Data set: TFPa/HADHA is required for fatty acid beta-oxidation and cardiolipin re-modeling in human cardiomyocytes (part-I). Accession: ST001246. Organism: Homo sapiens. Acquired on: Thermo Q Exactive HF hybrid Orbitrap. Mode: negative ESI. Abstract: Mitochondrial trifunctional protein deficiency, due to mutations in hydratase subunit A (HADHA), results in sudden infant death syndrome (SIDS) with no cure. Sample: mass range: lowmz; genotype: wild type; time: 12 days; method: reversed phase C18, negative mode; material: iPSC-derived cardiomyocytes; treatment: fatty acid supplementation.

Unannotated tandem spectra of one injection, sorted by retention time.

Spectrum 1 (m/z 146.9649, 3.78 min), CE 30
144.1171  834,
142.0938  694,
135.9089  703,
133.0651  999,
113.0126  689,
102.9762  631,
97.0720  766,
93.9335  802,
92.8837  737,
88.0213  988,
83.1195  811,
79.9183  902,
72.0660  854,
71.0316  649,
70.9257  649

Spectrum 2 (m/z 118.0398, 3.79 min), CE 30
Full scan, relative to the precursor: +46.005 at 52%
118.0400  999,
100.9246  429,
91.0291  478

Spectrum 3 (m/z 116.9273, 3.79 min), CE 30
116.9271  999,
99.9246  230,
90.0084  24

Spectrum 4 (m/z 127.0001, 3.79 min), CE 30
122.0861  999,
115.7350  752,
106.6214  965,
103.9812  773,
103.5555  707,
93.6685  788,
85.8053  726

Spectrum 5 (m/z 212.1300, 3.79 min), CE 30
156.0115  181,
148.1121  999,
146.0966  390,
141.0004  275,
136.0427  212,
134.0272  49,
92.0493  255

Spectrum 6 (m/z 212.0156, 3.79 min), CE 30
212.0129  93,
156.0116  204,
148.1122  999,
146.0965  498,
141.0005  332,
136.0428  179,
92.0493  314

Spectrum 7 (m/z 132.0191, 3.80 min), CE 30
91.9206  188,
91.0292  390,
77.0132  999

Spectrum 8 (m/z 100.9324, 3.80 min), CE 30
101.0600  6,
100.9323  999,
99.9246  685

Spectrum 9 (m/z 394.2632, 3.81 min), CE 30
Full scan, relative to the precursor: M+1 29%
280.5514  781,
220.1964  999,
165.2756  679,
159.7830  651,
73.1000  731

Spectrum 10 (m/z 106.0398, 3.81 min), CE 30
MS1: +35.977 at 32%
106.0400  999,
92.7647  26,
86.7958  28,
70.2634  29

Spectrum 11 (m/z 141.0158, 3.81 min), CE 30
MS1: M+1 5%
141.0190  999,
125.9813  417,
114.1553  477

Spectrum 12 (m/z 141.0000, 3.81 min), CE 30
73.6131  999

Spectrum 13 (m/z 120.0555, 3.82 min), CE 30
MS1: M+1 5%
120.0555  999,
106.1738  58,
103.3643  58,
89.6334  55,
86.7917  53,
83.5646  57,
81.9344  58

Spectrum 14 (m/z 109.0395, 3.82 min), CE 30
109.0396  999,
82.0287  203,
81.0446  139,
78.0297  116

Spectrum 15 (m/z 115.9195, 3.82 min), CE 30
115.9194  999,
99.9243  296,
89.0132  385

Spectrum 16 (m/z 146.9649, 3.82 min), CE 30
99.6915  999,
80.2555  934

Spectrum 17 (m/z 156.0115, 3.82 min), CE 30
156.0115  999,
135.0113  12,
129.0443  26,
92.0493  416,
85.9458  15,
81.0113  11,
79.9799  15,
70.0606  11

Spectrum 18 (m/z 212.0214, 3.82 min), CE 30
156.0114  215,
148.1122  999,
146.0966  444,
141.0005  303,
136.0427  209,
92.0493  239

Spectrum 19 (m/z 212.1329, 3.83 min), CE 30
156.0116  222,
148.1122  999,
146.0965  444,
141.0005  293,
136.0427  199,
134.0270  54,
92.0493  259

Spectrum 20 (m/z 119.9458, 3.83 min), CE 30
113.5408  848,
111.1226  799,
86.2438  783,
79.9505  999,
72.7662  774

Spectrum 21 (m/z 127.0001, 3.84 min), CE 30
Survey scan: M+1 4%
82.9534  999

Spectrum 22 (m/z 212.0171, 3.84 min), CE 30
212.0139  61,
156.0114  188,
148.1122  999,
146.0966  433,
141.0006  307,
136.0426  206,
92.0493  255

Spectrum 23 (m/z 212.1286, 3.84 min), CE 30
156.0115  197,
148.1122  999,
146.0965  467,
141.0003  321,
136.0427  230,
134.0270  61,
92.0493  289

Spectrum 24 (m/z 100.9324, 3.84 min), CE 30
100.9323  999,
99.9246  695

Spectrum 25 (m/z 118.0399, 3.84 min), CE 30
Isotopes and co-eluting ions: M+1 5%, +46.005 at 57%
118.0401  999,
100.9246  474,
91.0289  604,
87.9982  105

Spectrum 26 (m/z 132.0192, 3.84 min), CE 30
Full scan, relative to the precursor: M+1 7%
102.0701  385,
91.0290  470,
77.0133  999,
70.0822  407

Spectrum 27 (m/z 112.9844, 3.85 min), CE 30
72.5539  999

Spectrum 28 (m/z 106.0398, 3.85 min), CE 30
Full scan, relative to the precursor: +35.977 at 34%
106.0399  999,
84.3503  27,
74.7107  28,
74.0862  25

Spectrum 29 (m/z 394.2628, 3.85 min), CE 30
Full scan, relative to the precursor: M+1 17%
335.7953  258,
215.6811  999,
142.1942  163,
139.3805  157,
117.1132  197,
87.4914  160

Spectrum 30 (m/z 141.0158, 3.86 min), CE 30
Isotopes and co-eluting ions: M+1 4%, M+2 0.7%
141.0189  999,
70.7374  254
